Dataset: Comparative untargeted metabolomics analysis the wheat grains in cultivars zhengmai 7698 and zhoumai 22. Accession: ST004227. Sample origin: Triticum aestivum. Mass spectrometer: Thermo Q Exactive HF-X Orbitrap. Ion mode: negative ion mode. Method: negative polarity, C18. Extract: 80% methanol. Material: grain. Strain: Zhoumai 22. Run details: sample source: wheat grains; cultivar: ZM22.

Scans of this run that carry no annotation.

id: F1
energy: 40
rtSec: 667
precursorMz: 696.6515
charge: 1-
ions:
- [696.6513, 950]
- [397.3749, 175]
- [351.3690, 291]
- [300.9902, 999]

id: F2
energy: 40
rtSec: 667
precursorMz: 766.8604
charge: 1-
ions:
- [710.4937, 257]
- [300.9892, 999]
- [279.2371, 243]
- [240.9250, 129]
- [208.9006, 143]
- [110.8985, 155]

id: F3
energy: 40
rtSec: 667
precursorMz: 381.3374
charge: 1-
ions:
- [381.3375, 999]
- [335.3364, 63]
- [300.9857, 623]
- [211.7846, 57]
- [176.9608, 82]
- [172.0059, 48]
- [132.1629, 48]

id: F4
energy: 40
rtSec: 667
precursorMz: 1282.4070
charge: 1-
ions:
- [400.8990, 645]
- [367.2592, 748]
- [301.0044, 999]
- [300.9721, 767]
- [213.7839, 647]
- [175.8624, 661]

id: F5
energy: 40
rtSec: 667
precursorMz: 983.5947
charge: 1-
ions:
- [759.5472, 193]
- [748.9457, 207]
- [713.6502, 199]
- [711.1547, 362]
- [617.4553, 181]
- [414.2969, 199]
- [407.4866, 192]
- [387.4005, 199]
- [301.0014, 999]
- [279.2357, 187]
- [268.1317, 215]

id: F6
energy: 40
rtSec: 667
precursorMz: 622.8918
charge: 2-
ions:
- [1131.7129, 237]
- [710.3946, 433]
- [504.6787, 184]
- [435.5078, 193]
- [367.9910, 203]
- [301.0145, 772]
- [300.9712, 999]
- [220.4416, 223]
- [195.4089, 189]
- [158.4600, 203]
- [140.0870, 206]
- [122.4080, 166]
- [120.8350, 181]
- [103.9196, 217]
- [88.3251, 209]

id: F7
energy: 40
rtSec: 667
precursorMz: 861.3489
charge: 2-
ions:
- [1086.8615, 239]
- [905.4999, 226]
- [710.7959, 415]
- [474.7732, 215]
- [301.0066, 999]
- [283.2632, 232]
- [278.6886, 218]
- [159.3287, 205]
- [145.9552, 193]

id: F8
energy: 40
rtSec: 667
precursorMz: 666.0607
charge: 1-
ions:
- [351.2388, 203]
- [300.9784, 999]
- [294.2842, 198]
- [282.8420, 181]
- [221.0552, 219]

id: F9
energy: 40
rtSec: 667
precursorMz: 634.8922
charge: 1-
ions:
- [562.1667, 112]
- [366.0450, 122]
- [300.9809, 438]
- [214.1147, 664]
- [214.0882, 999]
- [106.0482, 92]
- [95.9645, 92]

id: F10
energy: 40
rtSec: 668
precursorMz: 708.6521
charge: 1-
ions:
- [708.6519, 999]
- [563.5642, 294]
- [411.3911, 335]
- [408.4828, 268]
- [406.1956, 249]
- [365.3854, 275]
- [352.0956, 226]
- [300.9818, 699]
- [300.9254, 260]
- [226.2096, 215]
- [221.7707, 279]
- [221.7492, 518]

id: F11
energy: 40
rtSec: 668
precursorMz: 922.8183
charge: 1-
ions:
- [774.8107, 133]
- [649.3691, 114]
- [621.7790, 103]
- [589.3724, 122]
- [557.1935, 115]
- [546.9357, 133]
- [535.9542, 112]
- [300.9988, 493]
- [300.9572, 234]
- [220.8449, 104]
- [213.9041, 999]
- [213.8778, 860]
- [176.0009, 128]
- [127.9818, 112]
- [114.1322, 103]

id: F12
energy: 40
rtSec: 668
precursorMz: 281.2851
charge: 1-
ions:
- [281.2890, 999]
- [279.2707, 34]
- [264.3216, 15]
- [260.9994, 31]
- [253.3140, 16]
- [240.9919, 53]
- [166.9938, 16]
- [116.9958, 20]
- [107.8529, 17]
- [54.9114, 15]

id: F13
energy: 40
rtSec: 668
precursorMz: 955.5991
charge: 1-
ions:
- [941.8282, 123]
- [713.1611, 393]
- [602.9900, 131]
- [306.0094, 125]
- [301.0057, 999]
- [300.9626, 306]
- [192.9706, 117]
- [97.0338, 114]

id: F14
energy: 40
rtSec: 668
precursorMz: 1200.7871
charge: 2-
ions:
- [1655.6721, 119]
- [1324.7004, 116]
- [483.6632, 114]
- [301.0146, 140]
- [300.9789, 289]
- [229.0308, 97]
- [215.6186, 999]
- [215.5934, 172]
- [203.4723, 103]

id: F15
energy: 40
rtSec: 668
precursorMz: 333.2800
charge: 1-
ions:
- [333.2798, 999]
- [300.9929, 192]
- [265.1485, 211]
- [263.1522, 51]
- [215.0901, 216]
- [215.0637, 303]
- [180.9733, 43]
- [112.9846, 350]
- [96.9599, 116]
- [56.9312, 38]

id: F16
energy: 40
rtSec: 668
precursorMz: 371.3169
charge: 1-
ions:
- [371.3161, 999]
- [300.9781, 166]
- [266.0123, 47]
- [223.0316, 150]
- [166.9239, 58]
- [161.8436, 44]
- [149.0098, 49]
- [126.9243, 42]
- [112.9846, 272]
- [75.0079, 67]
- [72.9920, 244]

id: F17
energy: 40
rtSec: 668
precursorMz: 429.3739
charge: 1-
ions:
- [429.3761, 999]
- [335.0617, 54]
- [301.0013, 282]
- [292.9912, 49]
- [225.0025, 57]
- [157.0111, 339]
- [112.9851, 93]
- [89.0233, 337]

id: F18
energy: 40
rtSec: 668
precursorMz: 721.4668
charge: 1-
ions:
- [710.8807, 301]
- [685.8694, 221]
- [330.0664, 227]
- [301.0059, 999]
- [300.9629, 415]
- [255.2365, 619]
- [159.1868, 245]
- [152.9966, 198]
- [107.9757, 201]
- [78.9582, 332]
- [65.9599, 166]
- [64.9100, 183]
- [59.8893, 204]

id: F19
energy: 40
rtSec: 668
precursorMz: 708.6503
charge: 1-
ions:
- [708.6607, 646]
- [486.5641, 324]
- [301.0074, 999]
- [300.9541, 293]
- [221.7542, 554]
- [217.2171, 298]
- [52.0023, 300]

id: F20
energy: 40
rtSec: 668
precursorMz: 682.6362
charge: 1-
ions:
- [682.6359, 999]
- [438.3965, 40]
- [426.3936, 46]
- [383.3527, 158]
- [337.3475, 350]
- [300.9891, 125]
- [267.2345, 77]
- [255.2335, 94]
- [253.2177, 55]
- [225.2222, 50]
- [213.7935, 442]
- [106.1129, 22]
- [60.0446, 22]

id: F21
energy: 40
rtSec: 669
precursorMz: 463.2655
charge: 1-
ions:
- [395.2773, 699]
- [327.2909, 999]
- [301.0168, 214]
- [300.9755, 526]
- [281.2893, 337]
- [281.2539, 155]
- [182.8425, 88]
- [146.9395, 120]

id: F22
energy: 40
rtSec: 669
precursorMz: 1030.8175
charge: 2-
ions:
- [1631.0098, 81]
- [301.0047, 218]
- [232.5374, 63]
- [213.7082, 999]
- [174.5111, 56]

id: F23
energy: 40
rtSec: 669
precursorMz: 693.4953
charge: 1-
ions:
- [389.2550, 138]
- [300.9912, 999]
- [289.1836, 132]
- [187.8397, 138]
- [150.1555, 134]
- [70.0738, 150]

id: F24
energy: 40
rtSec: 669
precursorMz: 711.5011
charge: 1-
ions:
- [481.1389, 254]
- [301.0140, 377]
- [300.9615, 476]
- [281.2527, 999]
- [279.2373, 867]
- [279.2050, 240]
- [221.7626, 346]
- [221.7415, 615]
- [120.0642, 222]

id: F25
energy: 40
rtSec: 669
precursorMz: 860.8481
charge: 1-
ions:
- [846.8831, 117]
- [734.4474, 126]
- [300.9917, 315]
- [216.6178, 999]
- [192.5789, 108]
- [189.3682, 115]
- [179.7301, 90]
- [156.7638, 99]
- [117.6341, 122]
- [92.3309, 100]
- [87.7334, 92]
- [81.5977, 116]
- [62.3917, 194]

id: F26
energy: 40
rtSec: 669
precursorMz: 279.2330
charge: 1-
ions:
- [279.2331, 999]
- [261.2265, 6]
- [259.0037, 7]
- [238.9941, 7]
- [190.9940, 5]

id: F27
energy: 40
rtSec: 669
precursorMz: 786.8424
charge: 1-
ions:
- [711.8077, 443]
- [448.4143, 233]
- [301.0117, 999]
- [300.9685, 833]
- [88.0201, 197]
- [66.0099, 238]
- [55.9036, 172]

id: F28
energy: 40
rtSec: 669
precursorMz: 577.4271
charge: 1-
ions:
- [577.4272, 999]
- [562.4078, 145]
- [507.0469, 76]
- [304.9167, 105]
- [301.0098, 242]
- [300.9679, 189]
- [284.8302, 84]
- [214.0407, 516]
- [214.0143, 747]
- [174.9569, 107]
- [154.9579, 83]
- [133.0299, 298]
- [99.9644, 78]
- [92.9130, 83]
- [87.0786, 81]

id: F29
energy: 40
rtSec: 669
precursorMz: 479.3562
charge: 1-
ions:
- [479.3575, 999]
- [363.8204, 45]
- [351.2021, 58]
- [337.1877, 91]
- [300.9929, 347]
- [274.8871, 85]
- [231.9512, 37]
- [206.8999, 130]

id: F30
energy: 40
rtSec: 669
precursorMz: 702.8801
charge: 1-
ions:
- [301.0489, 336]
- [300.9811, 999]
- [221.7478, 785]
- [167.9969, 301]
- [54.0026, 329]

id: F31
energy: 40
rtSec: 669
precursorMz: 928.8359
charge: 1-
ions:
- [792.3890, 69]
- [764.6572, 55]
- [746.4167, 70]
- [622.4087, 65]
- [300.9753, 157]
- [213.8176, 999]
- [175.9408, 48]
- [100.9525, 46]

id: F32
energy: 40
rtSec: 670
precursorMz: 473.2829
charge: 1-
ions:
- [473.2833, 999]
- [457.2572, 73]
- [305.2201, 39]
- [300.9817, 208]
- [205.1592, 179]
- [205.1422, 41]
- [132.9796, 37]

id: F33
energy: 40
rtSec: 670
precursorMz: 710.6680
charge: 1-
ions:
- [710.6684, 999]
- [365.3833, 563]
- [362.0320, 237]
- [361.6995, 246]
- [300.9897, 733]
- [294.8398, 230]
- [279.2357, 445]

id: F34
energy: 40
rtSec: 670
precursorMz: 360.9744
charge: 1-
ions:
- [340.9911, 59]
- [320.9994, 100]
- [301.0150, 157]
- [300.9721, 234]
- [293.1807, 135]
- [252.9915, 85]
- [225.0013, 75]
- [157.0110, 979]
- [115.8672, 73]
- [112.9852, 150]
- [108.0950, 72]
- [96.9597, 95]
- [89.0232, 999]

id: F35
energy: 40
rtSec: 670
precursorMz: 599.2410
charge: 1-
ions:
- [417.4061, 112]
- [395.2818, 158]
- [332.8316, 90]
- [327.2948, 130]
- [300.9905, 999]
- [125.0763, 90]
- [87.9444, 98]

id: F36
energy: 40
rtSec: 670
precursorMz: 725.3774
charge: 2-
ions:
- [517.5493, 130]
- [384.9361, 197]
- [352.1307, 125]
- [316.9485, 543]
- [301.0131, 226]
- [300.9696, 219]
- [253.6474, 115]
- [248.9594, 318]
- [235.7103, 112]
- [221.7549, 218]
- [221.7333, 270]
- [195.3406, 109]
- [180.9719, 176]
- [112.9845, 999]

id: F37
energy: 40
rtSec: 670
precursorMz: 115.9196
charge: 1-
ions:
- [115.9197, 999]
- [110.5970, 76]
- [99.9253, 167]
- [97.0202, 82]
- [71.4930, 74]
- [62.5205, 93]
- [62.5173, 195]

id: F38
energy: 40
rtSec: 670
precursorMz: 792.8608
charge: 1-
ions:
- [732.7870, 141]
- [611.7144, 129]
- [553.3798, 149]
- [301.0081, 189]
- [300.9695, 201]
- [253.7784, 118]
- [215.9937, 999]
- [215.9686, 280]
- [112.9851, 154]
- [92.0144, 111]
- [75.0872, 112]

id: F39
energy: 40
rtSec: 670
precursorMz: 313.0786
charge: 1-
ions:
- [301.0018, 324]
- [293.0076, 87]
- [277.8066, 41]
- [252.9914, 67]
- [177.9125, 42]
- [93.0784, 45]
- [93.0010, 90]
- [91.0210, 999]
- [74.9897, 235]

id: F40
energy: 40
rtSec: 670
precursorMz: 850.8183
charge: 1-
ions:
- [710.7858, 253]
- [300.9878, 999]
- [106.9918, 180]
- [71.0476, 152]

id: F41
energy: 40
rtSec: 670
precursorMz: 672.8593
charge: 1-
ions:
- [469.6941, 164]
- [392.2321, 199]
- [300.9935, 999]
- [256.2375, 328]
- [255.2363, 335]
- [162.1739, 154]
- [152.9961, 308]
- [89.0460, 151]
- [78.9585, 477]

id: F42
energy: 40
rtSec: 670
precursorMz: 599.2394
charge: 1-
ions:
- [395.2836, 808]
- [363.2695, 453]
- [327.2951, 700]
- [301.0262, 486]
- [300.9782, 737]
- [263.0569, 412]
- [236.2128, 450]
- [221.7418, 999]
- [174.8429, 393]
- [137.9830, 470]
- [98.9632, 452]
- [74.8890, 375]

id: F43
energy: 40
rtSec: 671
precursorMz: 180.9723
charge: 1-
ions:
- [149.0086, 36]
- [112.9846, 999]

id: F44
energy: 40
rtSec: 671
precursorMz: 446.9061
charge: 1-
ions:
- [310.9348, 61]
- [301.0165, 37]
- [300.9745, 79]
- [242.9435, 500]
- [174.9555, 999]
- [146.9602, 456]

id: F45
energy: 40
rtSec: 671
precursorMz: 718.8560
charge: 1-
ions:
- [543.4510, 270]
- [301.0012, 999]
- [261.9052, 276]
- [174.9571, 316]
- [75.1079, 281]

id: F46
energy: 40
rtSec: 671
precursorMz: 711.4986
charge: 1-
ions:
- [301.0414, 237]
- [300.9772, 704]
- [281.2538, 692]
- [279.2338, 999]
- [221.7640, 244]
- [221.7425, 452]
- [65.0614, 180]

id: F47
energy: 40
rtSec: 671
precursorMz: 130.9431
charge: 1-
ions:
- [121.0767, 329]
- [105.0088, 317]
- [62.5822, 999]
- [62.5787, 354]

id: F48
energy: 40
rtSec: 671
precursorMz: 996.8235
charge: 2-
ions:
- [710.3819, 614]
- [597.0809, 254]
- [337.2374, 252]
- [301.0074, 999]
- [300.9662, 501]
- [161.8167, 235]

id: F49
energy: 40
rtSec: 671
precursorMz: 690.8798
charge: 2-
ions:
- [368.6271, 83]
- [368.4361, 97]
- [351.2505, 233]
- [300.9765, 252]
- [283.2646, 171]
- [248.9623, 115]
- [214.4382, 166]
- [214.4127, 999]
- [144.0430, 71]
- [112.9842, 325]

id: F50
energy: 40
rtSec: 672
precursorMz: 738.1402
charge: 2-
ions:
- [458.2676, 35]
- [279.2331, 999]
- [152.9950, 275]

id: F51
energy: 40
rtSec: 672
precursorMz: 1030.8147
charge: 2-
ions:
- [830.0583, 79]
- [683.2832, 74]
- [628.0739, 73]
- [518.1161, 62]
- [404.8065, 68]
- [353.7338, 62]
- [300.9825, 274]
- [220.0922, 55]
- [213.9550, 999]

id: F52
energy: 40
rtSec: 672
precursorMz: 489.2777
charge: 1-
ions:
- [457.5064, 94]
- [353.2627, 157]
- [351.9897, 102]
- [301.0059, 194]
- [285.2721, 125]
- [284.9352, 253]
- [283.1100, 999]
- [221.7624, 206]
- [216.9472, 159]
- [214.0051, 148]
- [213.9655, 496]
- [213.9265, 471]
- [213.8897, 134]
- [148.9576, 294]
- [112.9845, 96]

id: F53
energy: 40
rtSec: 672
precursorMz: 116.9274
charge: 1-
ions:
- [116.9288, 999]
- [104.9022, 181]
- [99.9254, 328]
- [97.0139, 206]

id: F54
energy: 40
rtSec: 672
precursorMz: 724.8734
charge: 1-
ions:
- [709.9141, 323]
- [593.6669, 124]
- [316.9524, 169]
- [300.9915, 999]
- [248.9633, 163]
- [112.9855, 350]
- [107.1404, 116]

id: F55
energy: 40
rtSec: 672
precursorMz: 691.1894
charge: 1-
ions:
- [351.2532, 282]
- [301.0031, 999]
- [300.9611, 337]
- [283.2676, 251]
- [248.9655, 213]
- [112.9846, 705]
- [64.9920, 169]

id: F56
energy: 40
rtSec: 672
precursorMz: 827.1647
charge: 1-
ions:
- [710.0658, 551]
- [493.7087, 188]
- [478.6741, 202]
- [300.9769, 999]
- [112.9854, 209]
- [86.0057, 228]
- [63.9338, 183]

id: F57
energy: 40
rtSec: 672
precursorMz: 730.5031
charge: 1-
ions:
- [710.0635, 348]
- [501.0003, 137]
- [434.8536, 127]
- [300.9946, 999]
- [271.2316, 375]
- [255.2369, 413]
- [152.9970, 391]
- [110.0350, 124]
- [78.9586, 250]
- [59.0128, 123]

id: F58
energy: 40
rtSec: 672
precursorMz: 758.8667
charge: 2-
ions:
- [1030.9922, 117]
- [712.5407, 147]
- [710.4963, 313]
- [574.2588, 130]
- [487.2270, 189]
- [419.2399, 129]
- [351.2513, 255]
- [300.9870, 999]
- [283.2649, 175]
- [248.9591, 260]
- [233.3794, 113]
- [186.1740, 107]
- [152.9948, 115]
- [115.7523, 108]
- [112.9845, 497]

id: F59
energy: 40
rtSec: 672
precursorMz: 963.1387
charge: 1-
ions:
- [917.8823, 297]
- [814.2380, 310]
- [721.7538, 282]
- [716.3903, 278]
- [333.3276, 259]
- [301.0378, 285]
- [300.9847, 999]
- [221.7572, 539]

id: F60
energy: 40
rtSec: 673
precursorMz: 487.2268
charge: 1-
ions:
- [351.2517, 999]
- [300.9853, 71]
- [283.2640, 779]
- [283.2313, 41]
- [215.0364, 248]
- [180.9752, 61]
- [112.9844, 991]

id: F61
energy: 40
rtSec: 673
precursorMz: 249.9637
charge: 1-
ions:
- [181.9768, 36]
- [113.9879, 999]
- [112.9846, 998]

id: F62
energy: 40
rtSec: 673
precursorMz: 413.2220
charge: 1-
ions:
- [413.2228, 999]
- [397.1912, 20]
- [385.2288, 49]
- [383.2119, 123]
- [381.1973, 69]
- [300.9786, 44]
- [283.2644, 40]
- [253.0989, 16]
- [214.9289, 225]
- [172.9759, 27]
- [160.9754, 82]
- [146.9604, 85]
- [118.9652, 103]
- [90.9705, 23]
- [80.0172, 16]
- [58.0448, 14]

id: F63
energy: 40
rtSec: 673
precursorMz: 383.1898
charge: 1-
ions:
- [383.1902, 999]
- [369.2561, 84]
- [355.2761, 32]
- [341.2577, 33]
- [337.3479, 407]
- [326.1498, 31]
- [300.9866, 76]
- [282.3539, 28]
- [216.9537, 124]
- [216.9266, 103]
- [178.9630, 230]
- [178.9486, 42]
- [150.9549, 28]
- [116.9274, 817]
- [115.9195, 215]
- [110.9746, 435]
- [100.9333, 39]
- [99.9247, 380]

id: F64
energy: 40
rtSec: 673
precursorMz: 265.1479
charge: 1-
ions:
- [265.1477, 999]
- [244.9869, 59]
- [216.9919, 55]
- [197.0048, 22]
- [176.9971, 26]
- [112.9858, 96]
- [96.9589, 704]

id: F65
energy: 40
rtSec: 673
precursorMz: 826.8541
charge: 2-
ions:
- [1584.4823, 153]
- [1532.8807, 160]
- [1100.7733, 180]
- [947.4645, 142]
- [766.5442, 266]
- [710.4818, 317]
- [541.2128, 144]
- [351.2526, 206]
- [300.9975, 999]
- [283.1139, 151]
- [280.2365, 253]
- [279.2320, 651]
- [248.9609, 223]

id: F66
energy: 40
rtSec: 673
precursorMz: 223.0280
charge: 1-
ions:
- [223.0281, 999]
- [206.9969, 39]
- [182.9892, 6]
- [154.9951, 5]
- [149.0087, 73]
- [112.9855, 6]
- [93.0002, 23]
- [74.9896, 69]

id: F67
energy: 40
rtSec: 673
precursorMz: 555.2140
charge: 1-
ions:
- [487.2331, 35]
- [419.2385, 89]
- [351.2519, 620]
- [300.9904, 73]
- [283.2644, 391]
- [248.9611, 65]
- [180.9727, 136]
- [112.9846, 999]

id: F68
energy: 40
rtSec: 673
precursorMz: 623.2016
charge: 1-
ions:
- [411.9987, 132]
- [357.2419, 129]
- [351.2568, 460]
- [300.9933, 260]
- [283.2678, 367]
- [268.2594, 115]
- [248.9630, 260]
- [218.0130, 669]
- [212.0799, 115]
- [180.9747, 162]
- [112.9845, 999]
- [81.0703, 112]
- [61.0053, 117]

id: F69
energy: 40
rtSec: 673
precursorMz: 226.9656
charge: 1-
ions:
- [163.0001, 33]
- [158.9777, 999]
- [130.9826, 718]
- [114.9877, 173]
- [102.9876, 105]
- [86.9926, 68]

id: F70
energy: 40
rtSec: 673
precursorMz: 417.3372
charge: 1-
ions:
- [417.3379, 999]
- [358.2596, 31]
- [332.8871, 32]
- [300.9877, 280]
- [281.2520, 103]
- [247.9139, 31]
- [123.0442, 745]
- [110.9748, 160]
- [102.9566, 34]
- [81.0334, 216]
- [61.0605, 24]
- [59.0097, 25]

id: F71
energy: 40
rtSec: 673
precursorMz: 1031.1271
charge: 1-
ions:
- [765.9755, 152]
- [710.2487, 226]
- [710.1327, 151]
- [396.0320, 146]
- [300.9901, 999]
- [265.2187, 113]
- [255.2402, 137]
- [168.1706, 149]
- [153.9176, 103]
- [151.8385, 113]
- [73.9843, 113]

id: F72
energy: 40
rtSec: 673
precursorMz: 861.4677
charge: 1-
ions:
- [711.3282, 372]
- [403.1248, 331]
- [359.7981, 275]
- [341.3782, 290]
- [310.9414, 287]
- [301.0144, 737]
- [300.9713, 999]
- [112.9854, 343]

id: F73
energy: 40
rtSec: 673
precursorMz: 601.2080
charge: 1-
ions:
- [437.4171, 509]
- [420.6614, 499]
- [397.2475, 929]
- [306.1466, 434]
- [301.0157, 698]
- [300.9719, 741]
- [226.9675, 490]
- [221.7563, 999]
- [84.8921, 507]
- [82.9172, 435]

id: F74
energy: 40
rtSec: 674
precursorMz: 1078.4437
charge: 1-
ions:
- [809.0507, 467]
- [550.1988, 459]
- [540.8812, 514]
- [324.2622, 509]
- [301.0107, 925]
- [300.9717, 999]
- [225.8956, 409]
- [179.1444, 446]
- [156.9246, 412]
